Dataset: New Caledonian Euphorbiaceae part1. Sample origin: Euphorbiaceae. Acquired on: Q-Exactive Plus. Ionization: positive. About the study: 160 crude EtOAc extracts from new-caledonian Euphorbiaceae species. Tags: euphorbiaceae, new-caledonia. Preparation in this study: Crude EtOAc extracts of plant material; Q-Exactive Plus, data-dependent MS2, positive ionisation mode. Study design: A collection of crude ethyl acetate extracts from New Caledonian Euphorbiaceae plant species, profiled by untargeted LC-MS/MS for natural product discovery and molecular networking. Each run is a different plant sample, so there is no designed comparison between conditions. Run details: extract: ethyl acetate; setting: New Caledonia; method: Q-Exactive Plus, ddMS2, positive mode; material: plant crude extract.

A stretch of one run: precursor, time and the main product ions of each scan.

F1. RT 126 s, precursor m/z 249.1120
LARGE (over 40%): [159.0803 187.0753 249.1119]
MEDIUM (10 to 40%): [129.0699 131.0855 157.0647 161.0960 171.0806 189.0907 199.0750 204.0781 216.0779 221.0446 231.1013]
SMALL (up to 10%): [145.0653 173.0599 205.0841 219.1007]

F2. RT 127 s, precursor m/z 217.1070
LARGE (over 40%): [111.0443 155.0702 173.0808]
MEDIUM (10 to 40%): [83.0496 101.0600 217.1069]
SMALL (up to 10%): [55.0549 83.0859 85.0652 87.0445 89.0238 89.0601 127.0755 129.0547 156.0736 157.0108 174.0841 199.0964]

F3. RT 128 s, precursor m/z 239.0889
LARGE (over 40%): [239.0888]
SMALL (up to 10%): [89.0601 134.0441 195.2503]

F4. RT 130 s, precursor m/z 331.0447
LARGE (over 40%): [299.0184 316.0211 331.0446]
MEDIUM (10 to 40%): [271.0234 300.0224]
SMALL (up to 10%): [63.9122 114.0916 137.0596 151.0752 253.0121 300.9984 317.0246]

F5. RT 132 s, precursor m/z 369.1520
LARGE (over 40%): [369.1518]
MEDIUM (10 to 40%): [207.0990]
SMALL (up to 10%): [114.0915 185.0417]

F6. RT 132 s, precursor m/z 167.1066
LARGE (over 40%): [97.0651 107.0858]
MEDIUM (10 to 40%): [55.0185 55.0549 69.0704 71.0497 79.0547 81.0703 93.0702 113.0599 121.1013 123.0805 139.1116 149.0960 167.1065]
SMALL (up to 10%): [83.0496 95.0859 131.0855]

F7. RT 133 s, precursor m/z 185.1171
LARGE (over 40%): [107.0858 113.0599 125.0961 139.1116]
MEDIUM (10 to 40%): [55.0549 69.0704 71.0497 79.0547 87.0445 93.0702 95.0858 97.0651 121.1013 149.0960 167.1065]
SMALL (up to 10%): [81.0703 115.0391 131.0854]

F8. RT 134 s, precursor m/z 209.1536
LARGE (over 40%): [165.1273]
MEDIUM (10 to 40%): [81.0339 107.0857 109.0651 121.1012 123.0805 149.0958 151.1116 166.1308 203.9381 209.1532]
SMALL (up to 10%): [69.0341 69.0704 95.0497 95.0859 123.1168 149.1326 185.9278]

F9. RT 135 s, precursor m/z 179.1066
LARGE (over 40%): [133.1012 179.1066]
MEDIUM (10 to 40%): [93.0702 107.0858 161.0960]
SMALL (up to 10%): [91.0546 95.0496 105.0702 109.1013 119.0855 121.0650 123.1169 134.1044 134.9561 135.1169 137.0961 150.9509 151.1121]

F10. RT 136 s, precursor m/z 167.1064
LARGE (over 40%): [107.0858]
MEDIUM (10 to 40%): [69.0704 79.0547 83.0496 93.0702 97.0651 105.0701 121.1012 139.1116 149.0959 157.0109 167.1065]
SMALL (up to 10%): [81.0704 95.0859 108.0890 123.0805 133.1010 134.9195]

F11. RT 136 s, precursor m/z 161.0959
LARGE (over 40%): [105.0701 133.1011 161.0959]
SMALL (up to 10%): [91.0546 93.0701 106.0733 118.0652 119.0857 131.0856 133.0654 134.1045 143.0854 146.0727]

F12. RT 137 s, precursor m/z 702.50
LARGE (over 40%): [701.4934 702.4964]

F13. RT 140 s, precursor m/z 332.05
LARGE (over 40%): [299.0186 316.0214]
MEDIUM (10 to 40%): [271.0236 300.0222 317.0247 332.0482]
SMALL (up to 10%): [114.0915 253.0132 272.0272 301.0256 318.0261]

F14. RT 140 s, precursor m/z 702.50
LARGE (over 40%): [702.4971]
SMALL (up to 10%): [63.7623 63.7654]

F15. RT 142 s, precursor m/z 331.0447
LARGE (over 40%): [299.0184 316.0211 331.0445]
MEDIUM (10 to 40%): [271.0235 300.0224]
SMALL (up to 10%): [253.0128 315.0130 317.0243]

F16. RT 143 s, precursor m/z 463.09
LARGE (over 40%): [301.0704 331.0446]
MEDIUM (10 to 40%): [114.0915 299.0184 302.0736 332.0479]
SMALL (up to 10%): [209.1644 228.1597 286.0459 300.0220 316.0210]

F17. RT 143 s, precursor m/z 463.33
LARGE (over 40%): [301.0704 331.0446 463.3253]
MEDIUM (10 to 40%): [299.0184]
SMALL (up to 10%): [114.0915 286.0471 300.0229 302.0738 316.0209 332.0482]

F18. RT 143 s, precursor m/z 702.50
LARGE (over 40%): [702.4964]
SMALL (up to 10%): [64.0813]

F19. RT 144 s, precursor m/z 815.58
LARGE (over 40%): [815.5801]
SMALL (up to 10%): [168.9945 219.2232 228.2622 278.2674 335.6982 712.4853]

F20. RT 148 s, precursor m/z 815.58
LARGE (over 40%): [815.5806]
SMALL (up to 10%): [122.1460 528.9210]

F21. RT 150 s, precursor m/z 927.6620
LARGE (over 40%): [927.6615]

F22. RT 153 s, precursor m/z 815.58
LARGE (over 40%): [814.5772 815.5805]

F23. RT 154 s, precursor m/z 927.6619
LARGE (over 40%): [927.6608]
SMALL (up to 10%): [64.4117]

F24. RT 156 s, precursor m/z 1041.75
LARGE (over 40%): [1040.7455 1041.7478]

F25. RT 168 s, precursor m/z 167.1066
LARGE (over 40%): [107.0857]
MEDIUM (10 to 40%): [69.0704 79.0547 83.0495 93.0702 121.1011 139.1115 149.0959 167.1064]
SMALL (up to 10%): [55.0549 95.0858 97.0651 105.0701 108.0890 111.0443 123.0804 131.0853 157.0110]

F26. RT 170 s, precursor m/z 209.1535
LARGE (over 40%): [107.0856 125.0596 165.1270 203.9380]
MEDIUM (10 to 40%): [79.0547 81.0702 93.0701 95.0858 111.0441 121.1011 135.0802 139.0748 149.0957 153.0907 163.1476 185.9274 191.1428 209.1531]

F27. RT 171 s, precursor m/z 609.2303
LARGE (over 40%): [114.0915 412.1488]
MEDIUM (10 to 40%): [153.0180 228.1588 382.1391 394.1383 397.1257 413.1523 609.2294]
SMALL (up to 10%): [69.0704 177.0535 209.1648 363.1188 367.1137 379.1158 383.1425 393.1282 398.1269]

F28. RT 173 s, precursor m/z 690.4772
LARGE (over 40%): [690.4766]
MEDIUM (10 to 40%): [177.0541]
SMALL (up to 10%): [69.0703 84.9058 114.0911 140.9068 145.0280 153.0183 171.0299 204.0497 228.1595 322.2510 363.6624 447.4781 453.4471 460.7647]

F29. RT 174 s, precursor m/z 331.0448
LARGE (over 40%): [299.0179 316.0205 331.0439]
MEDIUM (10 to 40%): [271.0231 300.0221]
SMALL (up to 10%): [253.0126 300.9963 315.0128 317.0237]

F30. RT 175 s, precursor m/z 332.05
LARGE (over 40%): [299.0181 316.0208]
MEDIUM (10 to 40%): [271.0233 300.0217 317.0240 332.0474]
SMALL (up to 10%): [253.0119 272.0265 283.9944 300.9946 301.0259 318.0259]

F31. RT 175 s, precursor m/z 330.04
LARGE (over 40%): [299.0180 316.0206]
MEDIUM (10 to 40%): [271.0230 315.0128 330.0363]
SMALL (up to 10%): [300.0255]

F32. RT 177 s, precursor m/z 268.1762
LARGE (over 40%): [74.0957 195.0882]
MEDIUM (10 to 40%): [175.1198 268.1759]
SMALL (up to 10%): [75.0991 196.0916]

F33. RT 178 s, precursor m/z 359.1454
LARGE (over 40%): [121.0281 253.0848 313.1057 313.1426 327.1221]
MEDIUM (10 to 40%): [114.0910 153.0177 181.0497 238.0972 240.0780 253.1207 254.0908 281.1162 283.0945 284.1021 299.1265 300.0973 309.1109]

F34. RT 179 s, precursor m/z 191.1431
LARGE (over 40%): [109.1013 135.0803 173.1322 191.1427]
MEDIUM (10 to 40%): [71.0496 95.0494 95.0858 105.0701 107.0857 109.0650 121.1012 123.0805 131.0854 133.1011 149.0959 149.1325]
SMALL (up to 10%): [145.1008 147.1163]

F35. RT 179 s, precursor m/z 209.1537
LARGE (over 40%): [109.0649]
MEDIUM (10 to 40%): [123.0805 135.0803 191.1427 203.9380]
SMALL (up to 10%): [57.0705 93.0702 95.0858 107.0857 109.1013 110.0682 121.1012 149.1323 151.1115 153.0906 173.1323 185.9277 209.1532]

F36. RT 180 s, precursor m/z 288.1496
LARGE (over 40%): [195.0915 288.1491]
MEDIUM (10 to 40%): [94.0654]
SMALL (up to 10%): [196.0947]

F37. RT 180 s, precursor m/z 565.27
LARGE (over 40%): [177.0544]
MEDIUM (10 to 40%): [114.0914 145.0282]
SMALL (up to 10%): [178.0576 209.1658 228.1592 321.0971]

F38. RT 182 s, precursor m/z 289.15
LARGE (over 40%): [195.0914]
MEDIUM (10 to 40%): [196.0949 289.1521]
SMALL (up to 10%): [92.0496 94.0655]

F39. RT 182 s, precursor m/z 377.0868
LARGE (over 40%): [347.0392 361.0550 362.0624 377.0864]
MEDIUM (10 to 40%): [114.0911 319.0447 344.0516 345.0585 363.0677]
SMALL (up to 10%): [131.0493 313.0315 329.0289 348.0424]

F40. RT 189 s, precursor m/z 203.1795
LARGE (over 40%): [81.0703 133.1011 147.1166 203.1792]
MEDIUM (10 to 40%): [69.0702 84.9601 93.0700 95.0857 105.0701 107.0855 109.1013 119.0855 121.1012 161.1321]
SMALL (up to 10%): [91.0544 123.1169 148.1199 180.9842]

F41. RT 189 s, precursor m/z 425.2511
LARGE (over 40%): [425.2516]
MEDIUM (10 to 40%): [114.0915]
SMALL (up to 10%): [63.9501 109.1005 136.0535 157.1216 228.1582 230.7459 338.3610]

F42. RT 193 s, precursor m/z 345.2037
LARGE (over 40%): [114.0915 345.2028]
SMALL (up to 10%): [125.9474 177.0546]

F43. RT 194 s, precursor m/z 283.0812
LARGE (over 40%): [121.0284]
MEDIUM (10 to 40%): [139.0388]
SMALL (up to 10%): [69.0340 81.0339 85.0289 95.0497 95.0857 97.0284 109.0286 122.0316 255.1129 265.0960 269.0672]

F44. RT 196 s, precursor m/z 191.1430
LARGE (over 40%): [107.0856 109.1013 121.1011 131.0853 133.1010 173.1321 191.1426]
MEDIUM (10 to 40%): [67.0548 71.0496 85.0650 93.0700 105.0701 105.9628 123.0802 135.0803 145.1007 147.1166 149.1324]

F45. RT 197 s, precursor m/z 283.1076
LARGE (over 40%): [121.0284 265.0968 283.1071]
MEDIUM (10 to 40%): [95.0858 158.9961 169.0756 185.0708 211.0866 222.0786 223.0852 247.0862 266.0997 269.0674]
SMALL (up to 10%): [89.0597 98.9754 213.0659 235.0864 237.1019]

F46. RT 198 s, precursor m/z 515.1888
LARGE (over 40%): [515.1881]
MEDIUM (10 to 40%): [114.0917]
SMALL (up to 10%): [76.0456 103.0559 147.0446 151.0383 207.0990 331.0795 347.2368 393.7344]

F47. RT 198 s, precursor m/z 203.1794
LARGE (over 40%): [81.0703 95.0857 109.1013 147.1166 203.1791]
MEDIUM (10 to 40%): [84.9600 93.0700 105.0701 107.0856 119.0856 121.1013 123.1170 133.1010 161.1320 175.1480 180.9838]
SMALL (up to 10%): [67.0548 69.0705]

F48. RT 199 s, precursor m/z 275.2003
LARGE (over 40%): [81.0702 91.0545 95.0858 105.0700 119.0856 133.1010 147.1166 275.1997]
MEDIUM (10 to 40%): [55.0548 67.0548 69.0704 83.0858 93.0702 107.0857 121.1010 131.0853 135.1168 145.1009]

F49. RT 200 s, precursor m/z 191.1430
LARGE (over 40%): [135.0802 191.1427]
MEDIUM (10 to 40%): [95.0859 107.0857 109.1014 121.1011 131.0855 133.1008 173.1322]
SMALL (up to 10%): [93.0700 95.0495 105.0701 135.1165 136.0839 145.1009 147.1169 149.0956 149.1326]

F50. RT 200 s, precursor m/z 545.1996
LARGE (over 40%): [545.1989]
SMALL (up to 10%): [97.1179 114.0917 123.0564 175.8866 209.1643 361.0906 364.2581]

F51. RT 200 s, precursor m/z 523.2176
LARGE (over 40%): [177.0543]
MEDIUM (10 to 40%): [114.0913 145.0284]
SMALL (up to 10%): [89.0601 178.0584]

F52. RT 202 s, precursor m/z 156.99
LARGE (over 40%): [106.9921 115.9641 125.0024]
MEDIUM (10 to 40%): [74.9380 78.9974 97.0078 133.9744]
SMALL (up to 10%): [53.9397 69.0702 72.9376 83.0495 92.9484 110.0712 113.9637 114.9658 126.9553 133.9499 144.9657]

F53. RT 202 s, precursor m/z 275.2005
LARGE (over 40%): [81.0703 91.0546 95.0858 105.0700 119.0854 133.1010 147.1164 275.1999]
MEDIUM (10 to 40%): [67.0548 79.0547 93.0702 107.0854 109.1013 121.1007 131.0852 145.1009 159.1164 173.1320]

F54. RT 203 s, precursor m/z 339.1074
LARGE (over 40%): [177.0544]
MEDIUM (10 to 40%): [81.0339 145.0282]
SMALL (up to 10%): [64.0493 69.0341 85.0287 99.0442 109.0285 127.0388 146.0314 178.0579 321.0954]

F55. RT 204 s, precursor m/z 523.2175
LARGE (over 40%): [177.0543]
MEDIUM (10 to 40%): [114.0914 145.0281 178.0576 194.0567]
SMALL (up to 10%): [60.0562 121.1010 146.0358 147.0430 148.0514 153.0183 176.0466 215.7524 360.0914]

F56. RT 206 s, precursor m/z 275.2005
LARGE (over 40%): [81.0703 91.0545 93.0702 95.0858 105.0700 119.0854 133.1010 147.1166 275.1999]
MEDIUM (10 to 40%): [67.0548 69.0704 107.0856 109.1010 121.1010 131.0855 145.1011 159.1160 161.1322]

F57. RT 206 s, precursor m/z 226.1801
LARGE (over 40%): [81.0703 83.0859 95.0858 97.1014 107.0857 163.1478 180.1743 226.1802]
MEDIUM (10 to 40%): [55.0547 57.0705 64.0523 67.0548 69.0704 93.0701 97.0649 121.1011 124.1121 181.1588]

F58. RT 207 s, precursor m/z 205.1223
LARGE (over 40%): [145.1010 147.0802 163.1115]
MEDIUM (10 to 40%): [105.0698 119.0857 121.1012 159.1170 187.1115 205.1222]
SMALL (up to 10%): [81.0702 93.0700 95.0855 107.0857 109.0647 113.9638 117.0699 146.1043 182.9140]

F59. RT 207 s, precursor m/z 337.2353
LARGE (over 40%): [337.2342]
MEDIUM (10 to 40%): [319.2234]
SMALL (up to 10%): [81.0705 121.1011 206.1314]

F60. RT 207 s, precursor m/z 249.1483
LARGE (over 40%): [137.0595]
MEDIUM (10 to 40%): [81.0702 107.0856]
SMALL (up to 10%): [67.0547 79.0547 93.0702 95.0857 109.0645 111.0443 119.0856 125.0598 135.0803 138.0629 151.0753 185.1319 203.9380 208.9439 226.9532]
